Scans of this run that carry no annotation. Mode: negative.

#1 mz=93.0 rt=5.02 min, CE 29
mz,intensity
92.8,100
74.0,1
61.0,1

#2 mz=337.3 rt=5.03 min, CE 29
mz,intensity
319.1,31
217.1,4
194.9,16
140.9,100
137.0,4
125.0,23
123.0,46
104.9,4

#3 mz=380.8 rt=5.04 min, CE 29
mz,intensity
363.3,100
362.5,14
349.5,5
344.9,34
337.5,5
333.2,3
318.2,4
311.0,13
309.0,5
307.4,5
301.4,3
295.3,4
281.2,4
254.6,3
242.9,10
235.0,10
217.2,18
185.1,7

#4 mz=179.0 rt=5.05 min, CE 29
mz,intensity
179.0,33
161.8,4
160.9,100
159.0,7
148.9,6
142.8,41
140.7,3
134.9,8
134.1,4
130.8,11
124.9,3
118.7,22
116.7,9
112.8,8
106.6,5
100.7,3
88.6,25
86.8,8

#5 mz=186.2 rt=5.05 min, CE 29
mz,intensity
168.0,51
167.0,100
165.9,34
149.0,12
148.0,42
146.9,35
145.8,13
140.9,23
134.9,14
124.9,36
123.8,37
123.0,13
121.9,11
116.9,10
115.8,15
93.0,29
91.9,24
90.8,11

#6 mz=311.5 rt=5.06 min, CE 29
mz,intensity
294.3,21
293.4,100
292.7,45
276.3,8
275.2,38
249.2,4
248.3,3
211.0,4
202.1,4
200.9,47
188.1,5
187.0,6
185.1,10
183.0,7
172.1,5
171.0,80
166.9,3
155.0,3

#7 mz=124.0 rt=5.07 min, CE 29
mz,intensity
123.9,100
107.0,2
105.0,3
96.8,12
90.7,24
80.9,3
79.6,28
61.7,31
59.8,5

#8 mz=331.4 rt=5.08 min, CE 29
mz,intensity
331.3,22
314.2,25
313.2,100

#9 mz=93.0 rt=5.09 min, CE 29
mz,intensity
92.7,100
74.0,1

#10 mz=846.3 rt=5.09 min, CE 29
mz,intensity
784.7,87
769.5,14
726.6,21
725.5,100
699.4,44

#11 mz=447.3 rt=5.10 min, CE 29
mz,intensity
447.2,100
432.1,3
429.1,2
428.3,2
418.3,5
417.3,18
416.7,8
415.2,2
403.4,2
348.2,2
347.1,9
315.4,2
314.3,6
313.4,4
240.9,2
158.9,6
152.9,2
148.8,8

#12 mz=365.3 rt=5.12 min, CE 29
mz,intensity
348.3,16
347.3,100
321.2,5

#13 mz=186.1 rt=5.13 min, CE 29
mz,intensity
185.9,14
168.0,68
166.8,100
165.8,42
149.0,20
147.9,42
146.8,52
145.9,17
141.0,19
125.0,36
123.9,41
122.9,22
122.0,14
116.9,17
115.8,18
92.7,24
91.9,25
90.8,17

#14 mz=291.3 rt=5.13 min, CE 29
mz,intensity
289.2,7
275.3,4
274.2,11
273.2,53
248.2,4
247.1,17
223.1,3
213.0,3
209.1,8
199.0,2
197.0,15
193.1,4
186.1,9
185.1,100
171.1,12
147.0,3
127.0,3
124.9,8

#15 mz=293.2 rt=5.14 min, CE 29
mz,intensity
276.3,3
275.2,100
236.2,2
185.1,6
171.0,23

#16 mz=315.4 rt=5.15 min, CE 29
mz,intensity
313.3,15
311.2,11
298.4,19
297.3,100
296.3,14
295.3,15
280.2,3
279.3,11
278.4,2
277.4,4
271.3,3
270.2,3
269.0,3
201.1,2
172.1,2
171.0,12
154.9,3
141.0,3

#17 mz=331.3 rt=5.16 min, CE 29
mz,intensity
331.4,26
314.4,21
313.4,100

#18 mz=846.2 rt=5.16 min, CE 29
mz,intensity
784.5,100
770.7,2
769.6,13
726.5,22
725.5,99
699.6,40
698.8,13

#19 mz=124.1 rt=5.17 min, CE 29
mz,intensity
123.8,100
111.0,2
106.9,3
105.9,4
104.9,5
104.0,2
96.7,6
96.0,3
90.8,31
80.9,3
79.7,21
61.8,39
59.6,6

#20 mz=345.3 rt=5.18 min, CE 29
mz,intensity
332.3,8
331.2,30
327.4,4
314.2,24
313.2,100

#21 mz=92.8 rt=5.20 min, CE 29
mz,intensity
92.7,100
73.0,1

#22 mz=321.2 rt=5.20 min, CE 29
mz,intensity
303.2,100
285.4,3
277.1,20
263.3,5
207.2,3
165.1,7
149.1,2
96.9,3

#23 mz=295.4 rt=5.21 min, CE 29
mz,intensity
295.1,4
278.2,15
277.1,100
276.3,5
251.3,5
237.1,2
195.0,6
186.0,4
185.0,4
179.0,5
172.1,5
171.1,68

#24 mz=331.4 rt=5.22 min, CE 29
mz,intensity
331.3,24
314.3,24
313.3,100
299.2,6

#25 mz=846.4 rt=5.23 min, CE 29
mz,intensity
784.6,88
769.6,11
726.5,16
725.5,100
699.5,30
698.8,7

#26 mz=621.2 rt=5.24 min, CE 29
mz,intensity
579.1,12
561.2,6
551.0,11
537.0,100
533.2,3
519.1,5
477.1,3
453.3,2

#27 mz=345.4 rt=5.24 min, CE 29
mz,intensity
332.3,8
331.2,26
327.3,3
314.3,24
313.2,100

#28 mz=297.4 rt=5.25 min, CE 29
mz,intensity
295.3,4
281.1,2
280.2,20
279.1,100
253.2,3
252.3,6
251.2,4
183.1,4
170.9,3
170.0,4
168.9,38
141.0,3

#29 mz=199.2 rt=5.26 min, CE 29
mz,intensity
199.0,100
180.9,2

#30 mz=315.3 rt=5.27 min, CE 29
mz,intensity
298.2,21
297.2,100
296.5,21
271.3,2
269.3,2

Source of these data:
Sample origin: Nicotiana tabacum
Sample: method: LC-MS negative ion mode, Thermo LTQ; material: leaf; strain: White Burley
Study: M-CMV infected Nicotiana tabacum
Repository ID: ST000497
